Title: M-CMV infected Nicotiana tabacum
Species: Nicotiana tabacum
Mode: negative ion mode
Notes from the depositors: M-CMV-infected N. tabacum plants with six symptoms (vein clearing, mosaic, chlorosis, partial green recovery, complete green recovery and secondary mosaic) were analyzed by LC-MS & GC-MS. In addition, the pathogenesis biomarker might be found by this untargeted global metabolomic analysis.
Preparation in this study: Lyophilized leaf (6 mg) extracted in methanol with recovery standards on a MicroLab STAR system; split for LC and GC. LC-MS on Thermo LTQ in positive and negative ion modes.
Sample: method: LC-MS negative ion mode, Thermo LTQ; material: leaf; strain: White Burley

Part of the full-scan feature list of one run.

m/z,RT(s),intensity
660.8,342,1.8e4
649.8,342,1.0e4
662.9,342,1.0e4
772.7,342,7.5e3
639.0,343,7.0e3
773.4,344,3.5e4
859.5,344,1.0e4
710.7,344,9.5e3
367.6,344,6.8e3
831.7,344,3.8e4
711.1,345,1.2e4
599.5,345,6.7e3
654.4,345,6.4e3
308.5,345,5.8e3
593.8,346,6.9e3
352.5,346,6.1e3
637.1,347,2.2e4
834.7,347,9.9e3
845.7,347,7.7e3
295.5,347,6.4e3
318.7,347,1.4e6
637.7,347,3.9e4
636.8,347,3.6e4
635.9,347,1.3e4
675.8,347,7.7e3
317.8,348,4.2e5
316.7,348,5.4e4
859.9,348,2.3e4
676.5,348,1.8e4
664.7,348,1.2e4
315.6,348,6.8e3
339.4,348,1.6e4
678.8,348,6.9e3
663.7,348,5.9e3
873.6,348,2.5e4
790.7,348,1.2e4
653.3,349,8.2e3
134.3,349,6.6e3
301.1,349,1.5e4
227.3,349,1.1e4
662.0,349,8.5e3
666.9,349,6.1e3
283.4,350,9.7e5
833.7,350,2.0e4
888.2,350,8.3e3
640.0,350,7.4e3
629.2,350,6.0e3
641.1,350,8.8e4
184.1,350,1.5e4
166.1,350,9.0e3
399.4,351,6.7e4
179.0,351,3.7e4
760.7,351,2.7e4
789.6,351,2.0e4
715.2,351,3.6e5
703.1,351,2.6e4
418.7,351,2.5e4
874.7,351,2.5e4
417.5,351,1.8e4
355.1,351,1.6e4
916.9,351,1.4e4
689.1,351,1.4e4
167.1,351,1.1e4
430.9,351,9.4e3
877.1,351,7.0e3
400.9,352,2.2e6
357.1,352,1.3e6
400.1,352,3.8e5
135.0,352,1.7e5
403.4,352,1.4e5
90.9,352,1.2e5
432.8,352,2.1e4
375.1,352,2.1e4
433.5,352,1.5e4
419.7,352,1.3e4
671.2,352,1.2e4
393.3,352,1.1e4
803.2,352,8.7e3
689.7,352,8.3e3
397.6,352,8.0e3
94.9,352,7.9e3
448.6,352,7.5e3
395.3,352,6.5e3
886.2,352,2.0e4
398.6,352,1.8e4
761.7,352,1.4e4
420.2,352,1.0e4
788.9,352,6.8e3
885.6,353,1.2e4
373.3,353,1.2e4
745.3,354,5.8e4
872.3,354,1.2e4
667.3,354,7.3e3
106.2,354,7.1e3
719.7,354,9.3e3
743.6,355,8.9e3
399.0,355,8.3e3
668.6,355,7.7e3
541.9,355,5.2e4
480.4,356,1.2e5
407.0,356,9.5e3
636.7,357,7.5e3
396.4,357,8.0e3
599.4,358,6.8e3
506.7,359,8.7e3
398.6,360,7.8e3
373.7,360,6.1e3
396.8,361,8.1e3
747.4,361,6.1e3
527.6,361,9.7e3
173.0,362,2.8e4
929.9,363,7.1e3
383.5,364,6.6e3
345.4,365,4.1e5
445.5,365,1.8e5
423.5,365,6.1e3
519.6,367,2.7e4
639.1,367,9.4e3
654.9,367,6.8e3
517.6,367,1.3e5
644.7,367,1.4e4
791.7,367,7.6e3
669.6,367,7.6e3
559.6,368,1.1e5
373.1,368,6.5e4
329.1,368,3.9e4
632.7,368,1.3e4
637.5,368,9.5e3
666.7,368,8.1e3
655.8,368,6.2e3
837.7,368,1.5e5
375.2,368,5.9e3
372.4,369,1.9e4
860.2,369,1.1e5
561.6,369,2.5e4
459.6,369,1.7e4
106.1,369,6.3e3
409.5,369,6.2e3
518.6,369,5.6e4
592.7,369,2.0e4
92.3,369,1.5e4
406.6,369,1.4e4
620.8,369,1.2e4
619.7,369,1.0e4
520.6,369,9.7e3
183.1,369,6.3e3
647.8,370,3.2e4
186.1,370,3.2e4
106.8,370,1.8e4
353.2,370,6.0e3
861.3,370,5.0e4
859.2,370,1.9e4
883.8,370,6.6e3
618.7,371,2.1e4
845.7,371,1.7e4
311.4,371,1.6e4
636.8,371,8.1e3
870.2,372,7.2e3
280.4,372,7.1e3
846.3,373,7.7e4
859.5,373,3.3e4
371.4,373,1.3e4
373.0,373,5.2e5
329.1,373,2.7e5
255.3,373,1.8e5
372.0,373,6.7e4
135.1,373,5.3e4
328.4,373,4.5e4
90.9,373,4.2e4
659.2,373,1.6e4
884.2,373,1.0e4
743.6,373,8.3e3
858.9,374,9.4e3
930.1,376,6.1e3
133.0,376,1.1e4
144.9,377,4.1e4
228.8,377,7.1e3
92.6,379,3.4e4
92.9,382,3.2e4
122.1,395,6.6e3
